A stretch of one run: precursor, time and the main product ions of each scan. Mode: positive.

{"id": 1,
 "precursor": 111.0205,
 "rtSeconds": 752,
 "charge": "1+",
 "peak_list": [[97.010, 9], [88.005, 100], [81.029, 2], [78.999, 33], [77.999, 2]]}

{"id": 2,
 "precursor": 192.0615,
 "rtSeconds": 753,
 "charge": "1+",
 "peak_list": [[169.035, 3], [168.998, 2], [151.035, 16], [150.021, 2], [146.980, 2], [146.030, 12], [141.959, 2], [128.019, 100], [123.965, 9], [118.984, 4], [110.009, 33], [100.025, 7], [96.996, 7], [86.993, 4], [82.014, 8], [78.985, 2], [72.045, 4], [68.983, 3]]}

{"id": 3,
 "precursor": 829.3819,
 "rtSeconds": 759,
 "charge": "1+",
 "peak_list": [[693.343, 15], [637.356, 13], [621.357, 5], [619.345, 100], [606.538, 4], [604.767, 3], [601.261, 4], [529.862, 4], [491.371, 4], [349.110, 21], [347.095, 28], [191.084, 3], [166.079, 3], [142.940, 4]]}

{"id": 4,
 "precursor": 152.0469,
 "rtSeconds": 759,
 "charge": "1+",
 "peak_list": [[138.980, 9], [133.975, 8], [129.020, 1], [116.972, 2], [115.964, 12], [111.021, 50], [100.014, 7], [100.011, 1], [97.010, 13], [91.009, 3], [88.005, 100], [79.018, 9], [79.000, 22], [69.994, 5]]}

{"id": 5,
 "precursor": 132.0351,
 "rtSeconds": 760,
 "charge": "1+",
 "peak_list": [[117.960, 9], [116.972, 3], [115.964, 13], [112.018, 2], [111.020, 7], [100.014, 6], [98.008, 11], [97.010, 10], [91.009, 2], [89.002, 65], [88.005, 100], [79.997, 10], [79.018, 3], [79.000, 19], [78.908, 2], [75.990, 2]]}

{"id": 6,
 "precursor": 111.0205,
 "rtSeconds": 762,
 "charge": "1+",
 "peak_list": [[97.010, 8], [93.002, 2], [88.005, 100], [79.000, 36], [77.999, 3], [76.933, 2], [58.060, 2]]}

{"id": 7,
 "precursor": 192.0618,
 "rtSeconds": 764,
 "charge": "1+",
 "peak_list": [[169.052, 2], [169.035, 4], [151.035, 16], [151.025, 2], [150.022, 4], [146.981, 2], [146.030, 11], [128.019, 100], [123.965, 9], [118.984, 4], [110.009, 29], [100.025, 8], [96.996, 11], [86.993, 4], [82.014, 6], [78.985, 3], [72.045, 3], [68.983, 4]]}

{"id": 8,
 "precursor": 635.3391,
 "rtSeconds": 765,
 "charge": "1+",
 "peak_list": [[635.340, 100], [590.403, 1], [500.108, 1], [349.110, 19], [347.424, 1], [347.095, 35], [335.825, 1], [331.102, 1], [205.961, 1], [201.037, 2], [190.011, 1], [165.950, 2], [147.850, 1], [129.970, 1], [105.986, 1], [105.096, 1], [58.941, 1]]}

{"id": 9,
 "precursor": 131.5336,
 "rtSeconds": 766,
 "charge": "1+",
 "peak_list": [[127.064, 2], [116.972, 3], [115.964, 20], [111.021, 8], [100.014, 2], [97.010, 7], [92.034, 3], [88.005, 100], [83.997, 3], [79.018, 5], [79.000, 26], [63.061, 2], [53.079, 2]]}

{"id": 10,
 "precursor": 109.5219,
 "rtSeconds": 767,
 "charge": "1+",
 "peak_list": [[98.014, 1], [96.010, 2], [89.009, 2], [87.005, 90], [86.007, 1], [77.999, 100], [77.002, 3], [74.998, 2], [72.938, 3], [68.994, 2], [65.993, 2]]}

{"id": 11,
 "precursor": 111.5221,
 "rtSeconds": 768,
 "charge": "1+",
 "peak_list": [[98.008, 6], [97.010, 12], [91.006, 3], [89.003, 68], [88.005, 100], [82.116, 1], [80.035, 2], [79.997, 13], [78.999, 28], [73.947, 1], [68.065, 2], [56.966, 2]]}

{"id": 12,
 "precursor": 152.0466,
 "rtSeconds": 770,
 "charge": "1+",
 "peak_list": [[138.980, 9], [133.975, 9], [129.020, 1], [116.972, 2], [115.964, 12], [111.021, 57], [100.014, 8], [100.011, 1], [97.010, 14], [91.009, 3], [88.005, 100], [79.018, 8], [78.999, 22], [70.013, 1], [69.994, 4]]}

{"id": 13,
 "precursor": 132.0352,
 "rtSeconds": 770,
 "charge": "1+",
 "peak_list": [[117.960, 11], [115.964, 17], [112.018, 8], [111.021, 8], [107.851, 2], [100.014, 6], [98.008, 9], [97.010, 17], [89.002, 69], [88.005, 100], [79.997, 14], [79.018, 5], [79.000, 19], [62.055, 3], [51.077, 2]]}

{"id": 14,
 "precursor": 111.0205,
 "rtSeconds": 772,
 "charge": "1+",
 "peak_list": [[97.010, 11], [88.005, 100], [87.004, 2], [79.000, 30], [69.079, 2], [58.910, 2]]}

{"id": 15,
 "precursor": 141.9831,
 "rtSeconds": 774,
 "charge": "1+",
 "peak_list": [[141.983, 14], [136.951, 4], [118.968, 100], [100.957, 14], [71.003, 4], [60.045, 4], [59.931, 11]]}

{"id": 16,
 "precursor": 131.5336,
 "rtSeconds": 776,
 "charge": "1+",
 "peak_list": [[116.972, 4], [115.964, 14], [111.021, 8], [97.010, 7], [88.005, 100], [79.018, 3], [79.000, 22], [70.013, 2], [62.079, 2]]}

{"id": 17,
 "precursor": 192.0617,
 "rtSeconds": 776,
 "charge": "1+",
 "peak_list": [[169.035, 4], [168.998, 2], [151.035, 17], [146.980, 2], [146.030, 11], [141.959, 3], [128.019, 100], [123.964, 7], [118.984, 2], [110.009, 32], [109.979, 2], [100.025, 8], [96.996, 8], [86.993, 4], [82.014, 8], [78.985, 3], [72.045, 4], [68.983, 3]]}

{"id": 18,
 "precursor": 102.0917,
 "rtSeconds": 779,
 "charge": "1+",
 "peak_list": [[79.018, 19], [70.013, 24], [60.045, 100], [56.965, 35]]}

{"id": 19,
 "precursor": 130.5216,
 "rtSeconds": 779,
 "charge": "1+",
 "peak_list": [[126.972, 72], [108.023, 91], [97.016, 19], [89.940, 17], [88.010, 18], [87.005, 44], [85.007, 100], [79.065, 13], [77.999, 28], [76.002, 33], [57.020, 12]]}

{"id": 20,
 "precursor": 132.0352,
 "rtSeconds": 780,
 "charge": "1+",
 "peak_list": [[117.960, 9], [116.972, 4], [115.964, 12], [112.018, 3], [111.021, 3], [100.014, 6], [98.008, 13], [97.010, 18], [91.009, 3], [89.002, 71], [88.005, 100], [79.997, 10], [79.018, 4], [79.000, 14], [69.984, 2], [68.089, 2], [52.041, 2]]}

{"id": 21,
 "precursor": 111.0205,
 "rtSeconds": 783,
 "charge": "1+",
 "peak_list": [[97.010, 9], [88.005, 100], [79.000, 38], [77.999, 3], [69.924, 2], [56.024, 2]]}

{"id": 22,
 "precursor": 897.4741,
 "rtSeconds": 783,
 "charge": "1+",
 "peak_list": [[897.481, 100], [734.089, 1], [590.821, 1], [573.376, 54], [571.360, 21], [503.661, 1], [476.199, 1], [475.303, 2], [447.184, 3], [445.169, 2], [361.995, 1], [349.110, 5], [347.093, 4], [313.089, 1], [301.126, 1], [299.110, 3], [189.792, 1], [80.088, 1]]}

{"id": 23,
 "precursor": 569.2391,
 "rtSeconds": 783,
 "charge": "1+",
 "peak_list": [[569.239, 77], [541.244, 100], [524.217, 7], [523.234, 47], [513.249, 5], [507.239, 4], [506.207, 6], [505.224, 4], [497.254, 24], [485.216, 5], [480.227, 5], [478.209, 4], [374.186, 4], [283.107, 8], [253.133, 69], [241.133, 5], [235.820, 4], [199.905, 4]]}

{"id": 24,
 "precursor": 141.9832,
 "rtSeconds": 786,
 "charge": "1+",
 "peak_list": [[141.983, 17], [121.108, 4], [118.968, 100], [102.915, 5], [100.957, 12], [59.931, 7]]}

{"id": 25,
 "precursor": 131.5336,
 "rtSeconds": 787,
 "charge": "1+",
 "peak_list": [[128.833, 2], [116.972, 5], [115.964, 13], [111.020, 5], [107.108, 3], [97.010, 7], [88.005, 100], [79.018, 5], [78.999, 27], [69.994, 3]]}

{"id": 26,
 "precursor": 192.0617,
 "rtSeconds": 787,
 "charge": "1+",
 "peak_list": [[169.035, 7], [168.998, 2], [151.035, 17], [150.022, 5], [146.030, 12], [128.019, 100], [123.965, 8], [118.984, 4], [110.009, 32], [109.979, 2], [105.004, 2], [100.025, 6], [96.996, 10], [86.993, 3], [82.014, 8], [78.985, 5], [72.045, 7], [68.983, 4]]}

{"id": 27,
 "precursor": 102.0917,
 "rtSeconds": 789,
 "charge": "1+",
 "peak_list": [[79.018, 11], [70.013, 7], [60.045, 100], [56.965, 27]]}

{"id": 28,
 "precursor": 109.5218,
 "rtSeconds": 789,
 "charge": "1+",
 "peak_list": [[101.858, 1], [96.010, 2], [89.009, 1], [87.005, 88], [86.007, 2], [77.999, 100], [77.002, 1], [74.998, 1], [72.938, 2], [68.994, 2], [65.993, 1]]}

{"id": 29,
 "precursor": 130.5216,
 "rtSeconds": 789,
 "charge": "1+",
 "peak_list": [[126.972, 64], [113.964, 15], [108.111, 12], [108.023, 58], [97.015, 12], [93.037, 16], [88.010, 13], [87.005, 18], [85.007, 100], [77.999, 30], [76.111, 13], [76.002, 37], [67.936, 12], [51.971, 12]]}

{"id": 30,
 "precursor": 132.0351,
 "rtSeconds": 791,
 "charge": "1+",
 "peak_list": [[117.960, 9], [115.964, 13], [112.018, 6], [111.021, 6], [100.014, 7], [98.008, 11], [97.010, 12], [94.937, 2], [94.005, 2], [91.009, 3], [89.002, 64], [88.005, 100], [79.997, 12], [79.018, 5], [79.000, 17], [70.992, 2], [52.981, 2], [51.049, 2]]}

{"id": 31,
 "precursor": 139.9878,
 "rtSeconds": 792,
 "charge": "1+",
 "peak_list": [[139.988, 17], [126.968, 2], [116.972, 100], [98.985, 2], [98.962, 13], [87.091, 1], [82.016, 1], [57.935, 11], [57.934, 2]]}

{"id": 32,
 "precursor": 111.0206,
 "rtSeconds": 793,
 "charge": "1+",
 "peak_list": [[97.010, 7], [88.005, 100], [78.999, 38], [56.965, 3]]}

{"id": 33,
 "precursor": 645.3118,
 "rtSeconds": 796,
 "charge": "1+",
 "peak_list": [[645.309, 71], [613.265, 4], [595.252, 9], [483.256, 100], [465.245, 10], [381.187, 3], [367.172, 8], [340.199, 3], [320.274, 3], [299.139, 4], [258.940, 2], [220.232, 4], [217.802, 3], [211.782, 3], [203.052, 9], [163.795, 3], [110.887, 3], [57.967, 3]]}

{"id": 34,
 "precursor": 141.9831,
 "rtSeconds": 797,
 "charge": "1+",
 "peak_list": [[141.984, 17], [118.968, 100], [100.957, 13], [60.045, 3], [59.931, 13]]}

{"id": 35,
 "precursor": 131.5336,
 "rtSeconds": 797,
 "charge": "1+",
 "peak_list": [[115.964, 19], [111.021, 5], [97.010, 13], [88.005, 100], [80.076, 3], [79.018, 5], [79.000, 24], [75.055, 3], [75.030, 3], [69.994, 3]]}

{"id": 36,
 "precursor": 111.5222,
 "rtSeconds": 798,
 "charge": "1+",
 "peak_list": [[100.011, 3], [98.008, 4], [97.010, 10], [91.006, 2], [89.002, 48], [88.005, 100], [86.100, 1], [80.035, 2], [79.997, 11], [79.000, 21], [63.963, 1]]}

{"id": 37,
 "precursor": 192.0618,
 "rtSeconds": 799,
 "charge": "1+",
 "peak_list": [[179.002, 2], [169.035, 4], [168.999, 2], [151.035, 17], [150.022, 4], [146.980, 3], [146.030, 12], [141.960, 2], [128.019, 100], [123.964, 7], [118.984, 5], [110.009, 35], [100.025, 8], [96.996, 7], [86.993, 5], [82.014, 6], [72.045, 5], [68.983, 3]]}

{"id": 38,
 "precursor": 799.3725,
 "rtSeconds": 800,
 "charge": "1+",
 "peak_list": [[799.372, 2], [718.586, 2], [693.346, 15], [637.354, 3], [632.650, 2], [621.363, 4], [619.345, 100], [571.053, 2], [420.792, 3], [349.110, 24], [347.095, 28], [280.939, 2], [218.199, 3], [203.052, 2], [203.015, 2], [198.089, 4], [184.074, 2], [129.016, 5]]}

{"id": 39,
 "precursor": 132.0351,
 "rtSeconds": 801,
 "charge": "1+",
 "peak_list": [[122.831, 2], [117.960, 9], [116.972, 4], [115.964, 17], [112.018, 9], [111.021, 8], [105.099, 3], [100.014, 4], [98.008, 9], [97.010, 15], [89.002, 82], [88.005, 100], [79.997, 18], [79.018, 3], [78.999, 21], [69.050, 2]]}

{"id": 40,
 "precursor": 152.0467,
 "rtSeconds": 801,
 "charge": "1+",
 "peak_list": [[138.980, 9], [133.975, 9], [129.020, 1], [116.972, 2], [115.964, 13], [111.021, 59], [100.014, 8], [97.010, 13], [91.009, 3], [88.005, 100], [79.018, 8], [78.999, 22], [69.994, 3]]}

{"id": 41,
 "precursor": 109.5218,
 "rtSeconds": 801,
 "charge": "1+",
 "peak_list": [[96.010, 2], [89.009, 2], [87.005, 82], [86.007, 4], [77.999, 100], [77.002, 3], [74.998, 3], [72.938, 2], [68.994, 1]]}

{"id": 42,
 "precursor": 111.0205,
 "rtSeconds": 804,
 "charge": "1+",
 "peak_list": [[97.010, 6], [94.956, 2], [92.011, 3], [88.005, 100], [87.005, 2], [79.000, 30], [77.999, 6], [77.931, 2], [66.946, 2]]}

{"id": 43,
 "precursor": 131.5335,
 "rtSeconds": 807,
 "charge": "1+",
 "peak_list": [[115.965, 13], [111.020, 5], [108.969, 2], [97.010, 13], [88.005, 100], [79.018, 4], [79.000, 27], [56.032, 2], [53.014, 2]]}

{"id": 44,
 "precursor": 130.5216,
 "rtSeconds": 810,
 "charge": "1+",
 "peak_list": [[128.963, 14], [126.972, 50], [108.023, 64], [97.015, 19], [87.004, 16], [85.007, 100], [77.999, 19], [76.002, 38], [67.936, 14], [61.956, 11]]}

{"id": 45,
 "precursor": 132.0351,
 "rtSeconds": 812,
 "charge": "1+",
 "peak_list": [[117.960, 7], [115.964, 10], [112.018, 6], [111.021, 8], [100.014, 7], [98.008, 7], [97.010, 9], [93.003, 2], [91.009, 2], [89.002, 58], [88.005, 100], [79.997, 14], [79.018, 3], [79.000, 15]]}

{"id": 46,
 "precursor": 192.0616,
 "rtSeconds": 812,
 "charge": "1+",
 "peak_list": [[169.034, 4], [168.998, 3], [151.035, 18], [150.022, 3], [146.980, 3], [146.030, 11], [128.019, 100], [123.965, 8], [118.984, 2], [110.009, 35], [105.954, 2], [100.025, 7], [96.995, 10], [86.993, 3], [82.014, 9], [78.985, 4], [72.045, 6], [68.983, 4]]}

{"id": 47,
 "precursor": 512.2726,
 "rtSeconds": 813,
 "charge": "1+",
 "peak_list": [[509.345, 6], [411.136, 6], [395.325, 6], [383.406, 6], [257.912, 5], [255.294, 5], [235.967, 14], [219.985, 9], [217.957, 86], [215.965, 8], [215.953, 12], [212.951, 27], [205.969, 6], [203.053, 7], [194.941, 100], [171.950, 5], [166.946, 16], [57.937, 6]]}

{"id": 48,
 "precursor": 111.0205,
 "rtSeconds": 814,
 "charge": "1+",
 "peak_list": [[98.962, 3], [97.010, 9], [88.005, 100], [79.000, 38], [77.999, 4], [68.032, 3], [61.040, 2]]}

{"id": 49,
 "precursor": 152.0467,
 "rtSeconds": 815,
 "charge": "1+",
 "peak_list": [[138.980, 10], [133.975, 8], [129.020, 1], [116.972, 2], [115.964, 13], [111.020, 57], [100.014, 8], [100.011, 1], [97.010, 12], [91.009, 3], [88.005, 100], [79.018, 6], [78.999, 21], [70.013, 1], [69.994, 4]]}

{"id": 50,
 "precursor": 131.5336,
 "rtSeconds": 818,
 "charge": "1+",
 "peak_list": [[116.972, 3], [115.964, 15], [113.889, 2], [111.026, 2], [111.020, 6], [100.014, 3], [97.010, 10], [91.009, 2], [88.005, 100], [79.019, 4], [79.000, 25], [61.891, 2], [58.976, 2], [52.065, 2]]}

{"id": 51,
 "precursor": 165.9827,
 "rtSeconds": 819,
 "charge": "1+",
 "peak_list": [[165.983, 13], [142.967, 100], [132.133, 3], [125.038, 9], [124.957, 6], [121.987, 6], [121.111, 3], [120.033, 11], [115.964, 10], [102.022, 36], [87.036, 3], [84.012, 19], [83.930, 5], [54.082, 2]]}

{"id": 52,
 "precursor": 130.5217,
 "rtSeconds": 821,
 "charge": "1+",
 "peak_list": [[126.972, 49], [125.961, 11], [108.023, 58], [101.897, 10], [97.015, 18], [85.946, 10], [85.007, 100], [77.999, 14], [77.035, 10], [76.002, 31]]}

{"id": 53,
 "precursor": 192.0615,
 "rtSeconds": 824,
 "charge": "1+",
 "peak_list": [[169.035, 5], [168.998, 2], [151.035, 17], [150.022, 5], [146.030, 12], [141.959, 3], [128.019, 100], [123.965, 7], [118.984, 5], [110.009, 35], [109.979, 2], [100.025, 7], [96.996, 12], [86.993, 3], [82.014, 8], [78.985, 3], [72.045, 8], [68.983, 2]]}

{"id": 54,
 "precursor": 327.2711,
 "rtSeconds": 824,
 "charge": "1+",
 "peak_list": [[327.271, 96], [309.262, 9], [262.895, 7], [248.743, 6], [217.895, 8], [217.883, 9], [195.072, 6], [143.097, 6], [118.032, 10], [95.016, 100], [77.006, 59], [72.944, 6], [56.012, 5]]}

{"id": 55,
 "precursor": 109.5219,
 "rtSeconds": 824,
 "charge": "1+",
 "peak_list": [[96.010, 1], [89.009, 2], [87.005, 91], [86.007, 1], [77.999, 100], [77.002, 1], [72.938, 3], [68.994, 3], [65.993, 3], [60.020, 1]]}

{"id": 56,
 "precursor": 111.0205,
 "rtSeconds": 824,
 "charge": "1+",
 "peak_list": [[97.010, 4], [88.005, 100], [87.005, 4], [79.000, 40], [56.966, 3]]}

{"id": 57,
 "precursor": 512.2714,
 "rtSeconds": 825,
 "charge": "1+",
 "peak_list": [[433.206, 5], [380.766, 5], [258.983, 8], [235.967, 10], [233.957, 5], [217.956, 100], [215.955, 16], [212.951, 28], [194.941, 93], [193.889, 6], [193.879, 6], [176.930, 8], [166.945, 13], [143.098, 5], [58.953, 4]]}

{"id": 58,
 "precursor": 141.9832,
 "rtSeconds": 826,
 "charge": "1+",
 "peak_list": [[141.984, 16], [128.964, 3], [118.968, 100], [100.957, 15], [59.931, 11]]}

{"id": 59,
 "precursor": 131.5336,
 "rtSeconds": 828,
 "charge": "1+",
 "peak_list": [[116.972, 3], [115.964, 18], [111.021, 7], [100.014, 3], [98.040, 3], [97.010, 9], [88.005, 100], [82.113, 2], [79.000, 35], [64.042, 2], [57.005, 3]]}

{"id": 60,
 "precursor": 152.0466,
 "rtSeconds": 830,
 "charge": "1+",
 "peak_list": [[138.980, 9], [133.975, 9], [129.020, 1], [116.972, 2], [115.964, 13], [111.021, 58], [100.014, 9], [97.010, 13], [91.009, 3], [88.005, 100], [79.018, 7], [79.000, 22], [70.013, 1], [69.994, 4]]}

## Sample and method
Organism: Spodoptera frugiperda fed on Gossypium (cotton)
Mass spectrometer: Q Exactive
Preparation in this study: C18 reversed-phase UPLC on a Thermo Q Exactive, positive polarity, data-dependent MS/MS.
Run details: method: C18 reversed phase UPLC, positive mode, Q Exactive; material: larval faeces
Project: Massive Cotton pos gutcontent faeces
Accession: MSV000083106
